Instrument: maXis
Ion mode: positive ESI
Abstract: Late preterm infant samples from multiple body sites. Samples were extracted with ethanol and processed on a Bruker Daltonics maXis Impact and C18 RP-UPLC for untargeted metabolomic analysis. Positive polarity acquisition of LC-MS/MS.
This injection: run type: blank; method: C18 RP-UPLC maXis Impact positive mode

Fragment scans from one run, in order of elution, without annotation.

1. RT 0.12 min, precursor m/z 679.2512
337.1051 <58%>
338.1052 <11%>
339.1124 <2%>
365.1356 <100%>
366.1389 <25%>
367.1378 <5%>

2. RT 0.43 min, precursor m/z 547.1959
233.0764 <15%>
337.1044 <100%>
338.1060 <20%>
339.1104 <2%>

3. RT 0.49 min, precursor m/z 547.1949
233.0780 <15%>
337.1046 <100%>
338.1083 <17%>
339.1114 <2%>

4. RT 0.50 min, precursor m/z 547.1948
149.0591 <3%>
215.0233 <2%>
233.0793 <12%>
337.0349 <2%>
337.1046 <100%>
338.1077 <21%>
339.1077 <2%>

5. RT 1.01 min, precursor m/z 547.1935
233.0436 <2%>
233.0787 <16%>
337.1043 <100%>
338.1080 <33%>
339.1184 <3%>
494.0131 <2%>

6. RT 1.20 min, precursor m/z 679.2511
337.1043 <53%>
338.1071 <11%>
365.1364 <100%>
366.1389 <19%>
367.1418 <3%>

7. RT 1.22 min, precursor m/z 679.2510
337.1047 <53%>
338.1058 <11%>
339.1065 <3%>
365.1363 <100%>
366.1392 <24%>
367.1329 <2%>
391.0892 <2%>

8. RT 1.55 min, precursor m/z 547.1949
233.0786 <14%>
337.1044 <100%>
338.1076 <25%>
339.1069 <3%>

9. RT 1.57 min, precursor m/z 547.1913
233.0806 <15%>
337.1048 <100%>
338.1075 <30%>
339.1100 <4%>

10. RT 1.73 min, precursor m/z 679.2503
337.1046 <56%>
338.1068 <12%>
365.0786 <3%>
365.1354 <100%>
366.1394 <25%>
367.1409 <3%>

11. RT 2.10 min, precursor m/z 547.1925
233.0775 <14%>
234.0803 <3%>
337.1044 <100%>
338.1082 <31%>
339.1165 <3%>

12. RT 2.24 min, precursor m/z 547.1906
233.0796 <12%>
337.1048 <100%>
338.1085 <23%>
339.1096 <3%>

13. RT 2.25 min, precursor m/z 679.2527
243.0974 <2%>
337.1061 <46%>
338.1093 <9%>
365.1366 <100%>
366.1388 <25%>
367.1420 <4%>

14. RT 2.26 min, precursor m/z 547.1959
105.0332 <3%>
233.0785 <17%>
337.1046 <100%>
338.1078 <27%>
339.1152 <2%>

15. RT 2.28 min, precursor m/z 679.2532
337.1046 <46%>
338.1071 <7%>
365.1360 <100%>
366.1364 <19%>
367.1393 <4%>

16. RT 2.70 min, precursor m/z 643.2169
149.0591 <14%>
301.0676 <6%>
334.0972 <2%>
337.1034 <7%>
365.1356 <100%>
366.0857 <2%>
366.1399 <18%>
367.1439 <3%>
602.0316 <4%>

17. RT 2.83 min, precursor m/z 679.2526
337.1038 <46%>
338.1076 <10%>
365.1360 <100%>
366.1393 <24%>
367.1432 <3%>

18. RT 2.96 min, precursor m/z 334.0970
105.0335 <27%>
106.0376 <3%>
149.0595 <100%>
150.0630 <7%>
215.0218 <3%>

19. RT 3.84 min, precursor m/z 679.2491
337.1038 <42%>
338.1083 <13%>
365.1356 <100%>
366.1374 <20%>
367.1420 <4%>

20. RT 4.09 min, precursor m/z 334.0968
105.0340 <29%>
106.0364 <3%>
149.0596 <100%>
150.0630 <11%>
197.0112 <3%>
215.0235 <4%>

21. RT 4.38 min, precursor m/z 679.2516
337.1040 <48%>
338.1071 <10%>
365.1365 <100%>
366.1399 <23%>

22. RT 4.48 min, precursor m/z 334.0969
105.0340 <32%>
149.0597 <100%>
150.0634 <9%>
178.9978 <2%>
215.0246 <3%>

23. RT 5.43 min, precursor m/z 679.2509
337.1040 <46%>
338.1066 <11%>
365.1360 <100%>
366.1373 <20%>
367.1406 <3%>
391.0864 <2%>

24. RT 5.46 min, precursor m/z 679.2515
337.0591 <2%>
337.1031 <42%>
338.1095 <11%>
365.1359 <100%>
366.1380 <22%>
367.1394 <2%>
391.0903 <2%>

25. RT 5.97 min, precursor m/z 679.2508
337.1031 <51%>
338.1110 <9%>
339.1102 <2%>
365.1360 <100%>
366.1390 <20%>
367.1422 <5%>

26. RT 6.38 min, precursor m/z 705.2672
337.1053 <20%>
338.1069 <6%>
365.0904 <4%>
365.1371 <34%>
391.0885 <10%>
391.1530 <100%>
392.1535 <26%>
393.1674 <4%>
407.0565 <18%>
409.0551 <8%>

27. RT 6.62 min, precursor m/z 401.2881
105.0317 <5%>
149.0600 <17%>
178.9984 <7%>
197.0105 <8%>
215.0216 <10%>
267.0529 <5%>
285.0648 <6%>
399.0763 <7%>
399.3082 <11%>
401.2881 <100%>

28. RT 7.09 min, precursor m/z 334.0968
105.0334 <38%>
149.0598 <100%>
150.0636 <8%>
197.0102 <3%>
215.0204 <11%>
285.0613 <6%>

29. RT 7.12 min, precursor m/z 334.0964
105.0331 <45%>
106.0389 <4%>
149.0595 <100%>
150.0640 <12%>
178.9993 <5%>
197.0136 <9%>
215.0209 <12%>

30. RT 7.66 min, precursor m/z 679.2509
194.1193 <2%>
337.1053 <55%>
338.1105 <14%>
339.1088 <2%>
365.1359 <100%>
366.1405 <20%>
367.1407 <4%>
511.2084 <6%>
512.2090 <3%>

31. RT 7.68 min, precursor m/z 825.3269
337.1045 <14%>
338.1065 <3%>
511.2095 <100%>
512.2125 <34%>
513.2162 <6%>

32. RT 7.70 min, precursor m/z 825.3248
337.1049 <15%>
338.1090 <2%>
511.2092 <100%>
512.2122 <35%>
513.2178 <7%>

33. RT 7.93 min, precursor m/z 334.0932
105.0340 <34%>
149.0593 <100%>
150.0639 <8%>
215.0227 <5%>

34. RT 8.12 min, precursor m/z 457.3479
105.0332 <5%>
149.0606 <12%>
457.3496 <100%>

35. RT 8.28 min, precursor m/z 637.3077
147.1159 <5%>
337.0237 <20%>
393.0862 <29%>
394.0923 <6%>
525.1786 <31%>
526.1843 <8%>
581.2426 <100%>
582.2462 <35%>
583.2488 <6%>
637.3053 <41%>

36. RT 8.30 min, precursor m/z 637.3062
147.1166 <11%>
337.0241 <30%>
393.0865 <37%>
394.0901 <6%>
525.1801 <35%>
526.1846 <8%>
581.2432 <100%>
582.2470 <31%>
583.2489 <6%>
637.3058 <39%>

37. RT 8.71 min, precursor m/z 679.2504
337.1051 <49%>
338.1053 <9%>
365.1360 <100%>
366.1385 <21%>
367.1466 <3%>

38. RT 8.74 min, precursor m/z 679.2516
264.2712 <2%>
337.1052 <52%>
338.1074 <10%>
365.1359 <100%>
366.1391 <28%>
367.1451 <3%>

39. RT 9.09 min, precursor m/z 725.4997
186.1227 <10%>
337.1033 <19%>
409.2609 <11%>
409.7692 <11%>
447.2945 <12%>
467.3136 <11%>
496.3292 <13%>
505.3347 <12%>
525.3608 <13%>
725.4952 <100%>

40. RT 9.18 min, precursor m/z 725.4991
115.0731 <6%>
337.1076 <11%>
371.2439 <6%>
438.7919 <9%>
447.2853 <8%>
467.3038 <8%>
505.3277 <7%>
563.3773 <8%>
679.4639 <7%>
725.4971 <100%>

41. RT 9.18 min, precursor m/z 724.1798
117.0894 <62%>
157.1036 <60%>
175.1325 <62%>
337.1043 <100%>
409.2655 <67%>
438.2806 <62%>
447.2946 <72%>
467.3239 <67%>
496.8312 <69%>
621.4242 <83%>

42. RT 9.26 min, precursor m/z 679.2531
264.2701 <7%>
282.2802 <3%>
337.1058 <55%>
338.1085 <10%>
365.1356 <100%>
366.1382 <21%>
367.1452 <4%>

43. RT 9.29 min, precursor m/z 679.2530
264.2664 <5%>
337.1048 <44%>
338.1071 <11%>
365.1353 <100%>
366.1400 <24%>
367.1393 <2%>

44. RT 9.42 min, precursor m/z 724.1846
99.0804 <70%>
337.1074 <87%>
389.2536 <69%>
438.2830 <77%>
447.2920 <68%>
467.3089 <88%>
467.8121 <67%>
496.3324 <92%>
505.3280 <95%>
679.4589 <100%>

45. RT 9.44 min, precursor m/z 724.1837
157.1237 <64%>
175.1315 <85%>
380.2448 <61%>
409.2730 <74%>
438.2852 <79%>
467.3074 <100%>
496.8298 <69%>
505.3318 <70%>
621.4312 <66%>
679.4615 <83%>

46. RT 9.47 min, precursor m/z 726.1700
215.1477 <9%>
380.2467 <8%>
438.2910 <14%>
447.2978 <11%>
467.3075 <16%>
496.3326 <11%>
505.3313 <8%>
554.3758 <7%>
679.4678 <9%>
726.1669 <100%>

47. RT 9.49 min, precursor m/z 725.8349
117.0921 <7%>
175.1335 <5%>
337.1080 <7%>
389.2493 <6%>
409.2722 <9%>
438.2900 <9%>
467.3010 <7%>
554.3804 <7%>
563.3692 <5%>
725.8356 <100%>

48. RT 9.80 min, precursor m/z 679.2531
264.2635 <5%>
337.1047 <44%>
338.1073 <12%>
365.1357 <100%>
366.1384 <19%>
367.1374 <4%>
677.4788 <2%>

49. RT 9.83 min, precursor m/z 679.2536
264.2681 <4%>
337.1041 <49%>
338.1098 <10%>
365.1362 <100%>
366.1385 <23%>
367.1386 <3%>

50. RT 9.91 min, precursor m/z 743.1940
175.1315 <69%>
337.1019 <48%>
389.2476 <100%>
409.2776 <57%>
438.7872 <75%>
447.2917 <61%>
467.3150 <60%>
467.8069 <55%>
505.3361 <42%>
525.3566 <74%>

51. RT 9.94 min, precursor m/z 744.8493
117.0900 <9%>
389.2518 <8%>
438.2898 <9%>
467.3103 <12%>
496.3217 <8%>
496.8326 <7%>
554.3716 <8%>
621.4221 <9%>
737.4940 <8%>
744.8461 <100%>

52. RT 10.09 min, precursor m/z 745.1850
117.0897 <7%>
175.1332 <6%>
380.2494 <6%>
409.2660 <7%>
438.2900 <9%>
447.2957 <7%>
467.3152 <11%>
621.4179 <8%>
737.5077 <7%>
745.1823 <100%>

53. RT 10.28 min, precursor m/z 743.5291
117.0914 <76%>
175.1338 <60%>
380.2486 <66%>
438.2887 <100%>
447.2894 <57%>
467.3137 <46%>
467.8073 <46%>
496.3347 <83%>
505.3391 <55%>
679.4750 <47%>

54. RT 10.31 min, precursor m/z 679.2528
337.0518 <4%>
337.1043 <46%>
338.1071 <10%>
365.1364 <100%>
366.1387 <25%>
367.1442 <4%>

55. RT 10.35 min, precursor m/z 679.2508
243.0989 <2%>
337.1041 <39%>
338.1078 <11%>
365.1357 <100%>
366.1404 <25%>
367.1447 <2%>

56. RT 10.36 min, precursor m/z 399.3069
115.9652 <13%>
133.9740 <7%>
397.3002 <7%>
399.3072 <100%>

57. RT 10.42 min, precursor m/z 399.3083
115.9634 <11%>
117.9595 <5%>
399.3069 <100%>

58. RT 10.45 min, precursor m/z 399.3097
115.9636 <11%>
133.9725 <7%>
396.4616 <6%>
399.3090 <100%>

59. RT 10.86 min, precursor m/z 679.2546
133.9737 <2%>
337.1046 <50%>
338.1064 <9%>
365.1356 <100%>
366.1385 <19%>

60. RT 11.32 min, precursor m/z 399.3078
115.9632 <11%>
117.9604 <6%>
133.9744 <5%>
246.0937 <4%>
266.0976 <4%>
344.6652 <4%>
352.6816 <15%>
353.1832 <5%>
353.6803 <16%>
399.3092 <100%>

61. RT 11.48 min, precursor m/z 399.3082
115.9641 <14%>
116.9740 <5%>
117.9601 <5%>
133.9740 <5%>
397.2835 <4%>
399.3080 <100%>

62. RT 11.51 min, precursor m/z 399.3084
115.9635 <11%>
116.9709 <5%>
117.9597 <9%>
399.3081 <100%>

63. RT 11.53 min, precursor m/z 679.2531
337.1057 <50%>
338.1061 <11%>
365.0759 <4%>
365.1339 <100%>
366.1397 <16%>
367.1440 <5%>

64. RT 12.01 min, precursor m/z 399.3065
115.9630 <12%>
399.3093 <100%>

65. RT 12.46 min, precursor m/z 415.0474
105.0339 <38%>
106.0388 <6%>
149.0595 <100%>
150.0650 <11%>
150.9834 <7%>
177.0012 <7%>
212.9842 <10%>
238.9988 <19%>
283.0253 <32%>
284.0257 <7%>
